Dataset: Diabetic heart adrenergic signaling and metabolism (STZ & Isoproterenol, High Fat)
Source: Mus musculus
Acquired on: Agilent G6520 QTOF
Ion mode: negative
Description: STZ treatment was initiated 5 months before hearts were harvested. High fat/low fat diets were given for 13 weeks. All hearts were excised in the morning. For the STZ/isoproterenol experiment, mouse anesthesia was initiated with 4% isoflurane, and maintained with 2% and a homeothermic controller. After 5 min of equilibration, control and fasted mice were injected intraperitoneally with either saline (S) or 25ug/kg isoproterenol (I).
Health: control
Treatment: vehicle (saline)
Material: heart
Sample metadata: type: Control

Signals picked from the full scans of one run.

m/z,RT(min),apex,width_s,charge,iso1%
494.307,2.45,1.3e4,8,1,33
932.569,2.45,9.8e3,6,1,52
463.267,2.45,9.5e3,9,-,-
976.541,2.45,7.6e3,7,1,73
522.338,2.45,7.6e3,9,1,33
904.539,2.45,7.4e3,7,1,49
464.272,2.45,6.6e3,7,-,-
560.311,2.47,2.2e4,11,1,26
134.040,2.47,1.1e4,8,-,-
1053.630,2.47,6.4e3,8,1,55
590.292,2.47,4.8e3,9,1,36
336.313,2.49,1.3e4,16,-,-
111.014,2.50,2.8e4,14,1,6
498.913,2.62,9.5e3,5,-,-
489.260,2.73,9.5e3,7,1,36
979.986,2.75,1.3e5,88,1,22
281.024,2.75,1.6e4,28,-,-
279.027,2.80,4.5e4,27,1,12
243.051,2.80,3.4e4,27,-,-
207.060,2.80,5.8e3,84,-,-
582.217,2.83,2.3e4,14,-,-
584.216,2.85,9.8e3,13,1,31
546.241,2.85,6.0e3,12,1,36
524.261,2.88,8.2e5,12,1,32
1049.530,2.88,3.2e4,9,1,64
327.220,2.88,2.7e4,11,1,25
473.265,2.88,9.0e3,8,1,35
1071.511,2.88,8.4e3,10,1,63
583.220,2.88,7.0e3,14,-,-
193.062,2.88,7.0e3,41,-,-
421.211,2.92,1.9e5,8,1,22
1025.530,2.92,7.0e3,9,1,61
528.285,2.93,5.1e3,13,-,-
196.028,2.93,5.0e3,19,-,-
500.260,2.95,8.5e4,13,1,27
121.023,2.95,2.3e4,9,1,8
460.266,2.95,8.5e3,13,1,32
321.197,2.95,6.5e3,8,-,-
381.220,2.97,5.1e3,8,-,-
1005.560,2.97,5.1e3,10,1,49
